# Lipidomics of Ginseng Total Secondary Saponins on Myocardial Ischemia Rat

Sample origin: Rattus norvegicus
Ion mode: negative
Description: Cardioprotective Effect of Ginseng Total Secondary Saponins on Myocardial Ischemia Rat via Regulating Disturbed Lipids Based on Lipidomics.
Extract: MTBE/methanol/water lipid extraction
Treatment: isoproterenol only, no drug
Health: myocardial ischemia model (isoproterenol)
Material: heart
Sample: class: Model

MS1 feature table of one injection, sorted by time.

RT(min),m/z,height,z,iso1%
3.29,740.493,6.9e3,-,-
3.29,713.474,2.5e3,-,-
3.40,853.578,4.4e3,-,-
3.40,904.575,4.2e3,-,-
3.50,949.672,9.6e3,1,55
3.51,740.494,1.2e3,-,-
3.79,512.270,2.8e3,-,-
4.04,740.492,2.4e3,-,-
4.28,514.285,2.2e3,-,-
4.30,582.273,1.8e3,-,-
5.03,949.672,2.2e3,-,-
5.30,740.493,1.6e3,-,-
5.48,853.577,1.6e3,-,-
5.52,713.474,1.5e3,-,-
5.72,832.219,2.3e3,-,-
5.75,842.248,7.7e3,1,51
5.92,826.559,1.7e3,-,-
5.96,810.221,4.7e3,-,-
5.99,798.222,2.0e3,-,-
6.05,811.224,2.8e3,-,-
6.10,764.179,3.1e3,-,-
6.36,766.195,4.8e3,-,-
6.37,832.183,3.3e3,-,-
6.48,575.240,2.2e3,-,-
6.63,943.654,1.3e4,1,51
6.63,1056.740,7.5e3,1,69
6.65,751.246,5.1e3,1,31
6.74,685.276,1.2e3,-,-
6.76,512.300,5.7e3,-,-
6.76,602.248,2.3e3,-,-
6.78,734.169,5.2e3,-,-
6.78,827.201,2.7e3,-,-
6.78,627.252,1.8e3,-,-
6.78,601.211,1.6e3,-,-
6.78,623.225,1.5e3,-,-
6.79,975.661,8.6e3,1,55
6.79,625.255,3.7e3,-,-
6.79,602.235,1.0e3,-,-
6.81,1088.746,4.1e3,-,-
6.81,649.255,2.7e3,-,-
6.85,691.225,1.3e4,1,31
6.85,759.212,5.4e3,-,-
6.85,601.232,3.1e3,-,-
6.85,601.300,1.4e3,-,-
6.87,601.282,1.4e3,-,-
6.88,685.207,1.9e3,-,-
6.90,601.290,1.5e3,-,-
6.92,586.316,1.1e4,-,-
6.94,654.303,3.6e3,-,-
6.96,474.263,2.9e3,-,-
6.98,512.300,1.1e4,-,-
6.98,580.288,5.5e3,-,-
6.98,587.240,4.0e3,-,-
7.01,562.316,9.9e3,1,24
7.01,566.251,7.3e3,-,-
7.01,866.144,3.5e3,-,-
7.01,630.303,3.5e3,-,-
7.01,868.141,3.0e3,-,-
7.01,595.309,8.1e2,-,-
7.03,800.157,4.2e3,1,51
7.05,731.265,6.6e3,-,-
7.05,522.263,3.2e3,-,-
7.07,1100.767,9.6e3,1,74
7.07,619.262,2.9e3,-,-
7.08,940.648,2.7e3,-,-
7.08,664.295,1.3e3,-,-
7.10,755.264,1.2e4,1,37
7.10,674.290,3.3e3,-,-
7.12,823.252,5.3e3,-,-
7.14,520.260,6.0e3,-,-
7.14,791.491,5.3e3,-,-
7.14,542.251,5.2e3,-,-
7.14,939.644,5.0e3,-,-
7.14,569.262,4.8e3,-,-
7.14,805.410,3.6e3,-,-
7.14,849.565,2.8e3,-,-
7.16,590.251,1.4e4,1,35
7.16,636.255,8.5e3,1,33
7.16,658.237,7.7e3,-,-
7.16,966.664,7.6e3,-,-
7.16,904.576,5.8e3,1,38
7.16,588.256,4.6e3,-,-
7.16,949.672,2.7e3,-,-
7.16,601.244,1.5e3,-,-
7.18,918.496,2.9e3,-,-
7.18,610.238,2.7e3,-,-
7.19,612.256,1.1e4,-,-
7.19,736.480,3.0e3,-,-
7.21,634.237,8.7e3,1,29
7.21,715.471,7.0e3,1,42
7.21,967.667,4.1e3,-,-
7.21,545.264,3.5e3,-,-
7.21,577.255,2.8e3,-,-
7.21,1089.547,2.7e3,-,-
7.21,792.494,2.6e3,-,-
7.21,457.237,2.2e3,-,-
7.21,426.788,1.5e3,-,-
7.23,731.265,2.7e3,-,-
7.25,663.276,1.1e4,1,37
7.27,621.295,6.4e3,-,-
7.27,1031.708,5.1e3,-,-
7.29,755.264,5.2e3,-,-
7.29,674.290,3.1e3,-,-
7.30,606.303,1.4e4,1,25
7.30,663.292,6.4e3,-,-
7.30,526.316,4.1e3,-,-
7.30,570.275,2.5e3,-,-
7.32,542.251,4.9e3,-,-
7.34,603.270,1.1e4,1,28
7.34,819.450,4.2e3,-,-
7.34,520.259,3.7e3,-,-
7.34,727.335,2.0e3,-,-
7.36,450.263,8.8e3,-,-
7.36,623.260,5.2e3,-,-
7.36,643.248,5.2e3,-,-
7.38,566.250,1.1e4,-,-
7.38,518.250,5.0e3,-,-
7.38,720.189,4.8e3,-,-
7.38,674.183,3.1e3,-,-
7.39,531.273,1.3e4,-,-
7.39,715.470,6.5e3,-,-
7.39,1074.607,4.9e3,-,-
7.41,748.304,9.5e3,-,-
7.41,1026.606,7.8e3,-,-
7.41,830.501,5.5e3,-,-
7.41,629.320,4.8e3,-,-
7.41,656.335,2.3e3,-,-
7.43,581.320,1.1e4,-,-
7.43,552.309,9.7e3,-,-
7.43,621.303,7.4e3,-,-
7.43,603.306,1.7e3,-,-
7.47,1175.651,1.3e4,-,-
7.47,1199.650,8.6e3,-,-
7.47,724.304,7.3e3,-,-
7.47,620.310,5.8e3,-,-
7.48,596.298,9.4e3,-,-
7.50,1091.610,1.1e4,1,59
7.50,605.320,8.8e3,-,-
7.51,524.256,1.2e4,1,46
7.51,578.301,4.2e3,-,-
7.53,596.309,9.6e3,-,-
7.53,1050.605,9.4e3,1,51
7.53,555.272,7.6e3,-,-
7.55,615.269,1.0e4,-,-
7.56,531.272,1.4e4,-,-
7.56,546.283,1.0e4,-,-
7.56,512.781,8.7e3,-,-
7.56,1000.547,4.2e3,-,-
7.58,500.207,3.4e3,-,-
7.60,1091.533,5.1e3,-,-
7.61,1002.691,2.3e3,-,-
7.63,570.271,4.2e3,-,-
7.65,521.804,3.8e3,-,-
7.66,1111.597,1.3e4,1,69
7.66,524.265,5.7e3,-,-
7.68,572.298,1.1e4,-,-
7.68,1135.597,7.7e3,-,-
7.68,660.252,5.9e3,-,-
7.68,1072.546,4.5e3,-,-
7.70,615.269,1.0e4,-,-
7.70,524.230,2.7e3,-,-
7.70,524.215,2.5e3,-,-
7.70,564.379,1.9e3,-,-
7.71,570.283,1.1e4,-,-
7.71,1098.589,4.4e3,-,-
7.73,496.268,6.4e3,-,-
7.73,563.273,4.1e3,-,-
7.75,636.252,1.2e4,-,-
7.75,500.781,1.2e4,-,-
7.75,1091.532,6.0e3,-,-
7.75,585.255,5.5e3,-,-
7.77,1067.532,3.3e3,-,-
7.77,1102.538,2.3e3,-,-
7.78,1059.568,5.8e3,1,59
7.78,934.520,4.5e3,-,-
7.78,1071.565,3.0e3,-,-
7.80,1022.551,9.7e3,-,-
7.80,527.288,6.0e3,-,-
7.80,570.299,3.0e3,-,-
7.82,1063.596,1.2e4,1,56
7.82,971.610,1.1e4,1,41
7.82,563.238,7.7e3,1,29
7.82,1018.619,6.3e3,-,-
7.83,990.583,1.1e4,-,-
7.83,676.304,9.5e3,-,-
7.83,1089.613,9.2e3,1,62
7.83,557.320,8.8e3,-,-
7.83,552.329,5.4e3,-,-
7.85,820.516,1.4e4,1,56
7.85,480.309,8.9e3,-,-
7.85,826.469,4.3e3,-,-
7.85,967.509,3.1e3,-,-
7.87,1003.687,1.3e4,1,76
7.87,515.239,1.3e4,-,-
7.87,972.536,1.3e4,1,53
7.87,647.319,1.2e4,-,-
7.87,583.226,5.7e3,-,-
7.87,602.257,5.4e3,-,-
7.87,477.281,3.9e3,-,-
7.87,1035.575,2.1e3,-,-
7.89,1116.772,1.0e4,1,66
7.89,1016.598,7.8e3,-,-
7.89,682.332,4.4e3,-,-
7.89,658.332,4.4e3,-,-
7.89,557.287,3.8e3,-,-
7.89,946.517,2.2e3,-,-
7.89,540.444,1.3e3,-,-
7.90,955.531,1.3e4,1,57
7.90,924.536,1.2e4,1,46
7.90,967.552,7.2e3,1,52
7.90,984.558,5.9e3,-,-
7.90,922.519,3.5e3,-,-
7.90,666.339,2.8e3,-,-
7.92,936.557,1.3e4,1,47
7.92,974.552,1.2e4,-,-
7.92,998.552,9.3e3,-,-
7.92,619.246,4.3e3,-,-
7.94,520.265,1.1e4,-,-
7.94,665.290,3.0e3,-,-
7.94,1050.585,2.8e3,-,-
7.96,662.267,8.7e3,-,-
7.96,966.660,5.6e3,1,48
7.96,550.350,5.4e3,-,-
7.96,1049.582,2.6e3,-,-
7.97,827.560,1.2e4,-,-
7.97,577.275,8.2e3,-,-
7.97,642.340,6.4e3,-,-
7.97,939.640,4.7e3,-,-
7.99,1089.613,7.4e3,1,51
7.99,904.573,3.2e3,-,-
7.99,584.298,3.2e3,-,-
7.99,1046.592,2.2e3,-,-
8.01,615.349,1.3e4,-,-
8.01,1017.616,1.1e4,1,59
8.01,541.323,8.9e3,-,-
8.01,1067.631,7.5e3,-,-
8.01,744.292,6.7e3,-,-
8.01,998.628,4.4e3,-,-
8.01,625.307,4.1e3,-,-
8.01,608.293,2.9e3,-,-
8.03,670.287,4.4e3,-,-
8.03,624.291,3.4e3,-,-
8.03,598.288,3.1e3,-,-
8.04,557.320,1.4e4,1,27
8.04,530.301,1.0e4,-,-
8.04,1085.678,6.7e3,1,62
8.04,517.831,6.5e3,-,-
8.04,532.298,3.4e3,-,-
8.04,541.349,3.3e3,-,-
8.04,540.056,1.9e3,-,-
8.04,541.300,1.8e3,-,-
8.06,1052.651,5.3e3,-,-
8.06,1025.633,4.4e3,-,-
8.06,947.574,3.2e3,-,-
8.08,1129.666,7.7e3,-,-
8.08,1083.587,3.3e3,-,-
8.10,566.244,1.4e3,-,-
8.11,497.267,1.3e4,1,19
8.11,566.325,1.0e4,1,29
8.11,1001.560,9.9e3,1,31
8.11,950.551,5.1e3,-,-
8.11,473.805,4.0e3,-,-
8.11,566.306,3.4e3,1,48
8.11,566.384,2.6e3,-,-
8.11,566.289,1.9e3,-,-
8.13,955.578,1.1e4,1,52
8.13,452.781,7.9e3,-,-
8.13,486.812,6.5e3,-,-
8.13,585.302,3.7e3,-,-
8.13,582.235,3.5e3,-,-
8.13,567.317,2.0e3,-,-
8.13,527.288,2.0e3,-,-
8.15,995.531,6.5e3,-,-
8.15,1025.583,4.6e3,-,-
8.15,526.270,1.4e3,-,-
8.16,862.521,1.1e4,1,51
8.16,930.583,5.8e3,-,-
8.16,1109.600,5.6e3,-,-
8.16,507.328,3.7e3,-,-
8.18,962.573,1.0e4,1,47
8.18,1030.636,6.7e3,1,56
8.18,610.352,3.6e3,-,-
8.18,583.324,3.3e3,-,-
8.18,1155.681,2.9e3,-,-
8.18,566.295,2.1e3,-,-
8.18,566.102,8.8e2,-,-
8.20,828.554,8.6e3,1,51
8.20,577.275,8.0e3,-,-
8.20,500.278,6.1e3,-,-
8.20,904.574,3.3e3,-,-
8.20,656.239,3.3e3,-,-
8.22,953.561,1.1e4,1,51
8.22,966.659,7.2e3,-,-
8.22,988.589,6.9e3,-,-
8.22,563.271,3.5e3,-,-
8.24,614.268,9.7e3,-,-
8.24,939.641,4.9e3,1,54
8.24,503.297,3.6e3,-,-
8.24,949.669,3.2e3,-,-
8.24,1024.645,2.3e3,-,-
8.24,480.299,2.2e3,-,-
8.24,1053.592,1.4e3,-,-
8.25,526.286,4.2e3,-,-
8.25,933.546,3.6e3,-,-
8.25,478.279,3.2e3,-,-
8.25,898.518,3.2e3,-,-
8.25,584.298,1.8e3,-,-
8.25,623.236,1.1e3,-,-
8.27,950.552,1.3e4,1,69
8.27,1101.756,1.0e4,1,56
8.27,559.226,9.1e3,-,-
8.29,684.348,1.3e4,1,37
8.29,556.340,3.5e3,-,-
8.31,1137.709,6.4e3,1,51
8.31,510.283,4.9e3,-,-
8.31,627.213,4.1e3,-,-
8.31,1080.573,3.2e3,-,-
8.31,640.361,2.7e3,-,-
8.31,770.307,2.2e3,-,-
8.31,566.231,1.1e3,-,-
8.33,702.320,9.4e3,1,35
8.33,650.306,1.9e3,-,-
8.35,506.325,1.3e4,1,24
8.35,583.335,8.1e3,-,-
8.35,974.550,5.1e3,-,-
8.35,556.316,4.4e3,-,-
8.35,569.353,2.9e3,-,-
8.35,828.568,2.6e3,-,-
8.36,1117.645,7.3e3,1,66
8.36,1067.628,5.1e3,1,64
8.36,574.325,2.7e3,-,-
8.36,904.605,2.5e3,-,-
8.38,572.315,6.6e3,-,-
8.38,613.286,4.8e3,-,-
8.38,528.812,3.1e3,-,-
8.38,860.547,2.4e3,-,-
8.40,1009.662,1.2e4,1,65
8.40,552.308,9.6e3,1,35
8.40,868.516,7.4e3,-,-
8.40,1097.579,6.9e3,1,43
8.40,594.337,4.4e3,-,-
8.40,497.267,3.3e3,-,-
8.42,959.647,1.3e4,1,59
8.42,1130.787,6.3e3,1,49
8.42,503.805,4.1e3,-,-
8.43,818.500,1.1e4,1,53
8.43,1017.703,6.4e3,1,73
8.43,479.286,5.2e3,-,-
8.43,478.797,4.9e3,-,-
8.43,1025.656,4.1e3,-,-
8.43,528.429,1.4e3,-,-
8.45,915.585,1.4e4,1,51
8.45,1047.563,8.1e3,1,60
8.45,914.552,5.8e3,1,31
8.45,563.270,4.3e3,-,-
8.45,608.250,3.5e3,-,-
8.45,541.289,3.3e3,-,-
8.45,536.252,2.9e3,-,-
8.45,562.254,2.8e3,-,-
8.47,504.270,4.6e3,-,-
8.49,917.601,6.6e3,-,-
8.49,684.348,4.8e3,-,-
8.49,682.255,4.6e3,-,-
8.49,965.599,3.8e3,1,49
8.51,504.309,1.2e4,1,31
8.51,529.304,5.3e3,-,-
8.51,438.299,2.7e3,-,-
8.51,572.296,2.5e3,-,-
8.51,590.322,1.9e3,-,-
8.51,964.567,1.8e3,-,-
8.52,450.269,7.7e3,-,-
8.52,967.616,4.2e3,-,-
8.52,800.258,2.4e3,-,-
8.54,664.283,1.4e4,1,35
8.54,1079.608,1.0e4,1,66
8.54,586.314,8.8e3,-,-
8.54,598.303,3.8e3,-,-
8.54,950.551,3.7e3,-,-
8.54,591.305,2.6e3,-,-
8.54,596.278,1.3e3,-,-
8.56,928.568,1.3e4,1,46
8.56,732.271,4.4e3,-,-
8.56,1127.772,3.1e3,-,-
8.56,996.612,2.2e3,-,-
8.56,658.266,1.9e3,-,-
8.58,1037.658,7.3e3,1,53
8.58,585.242,6.6e3,1,37
8.58,536.299,6.3e3,-,-
8.58,958.616,5.1e3,1,65
8.58,921.523,4.8e3,-,-
8.58,836.561,1.1e3,-,-
8.60,622.333,9.1e3,1,26
8.60,660.349,6.5e3,-,-
8.60,449.262,4.5e3,-,-
8.60,1128.637,3.8e3,-,-
8.60,653.229,2.6e3,-,-
8.61,1049.595,1.1e4,-,-
8.61,916.569,5.8e3,-,-
8.61,502.270,5.0e3,-,-
8.61,995.611,3.7e3,-,-
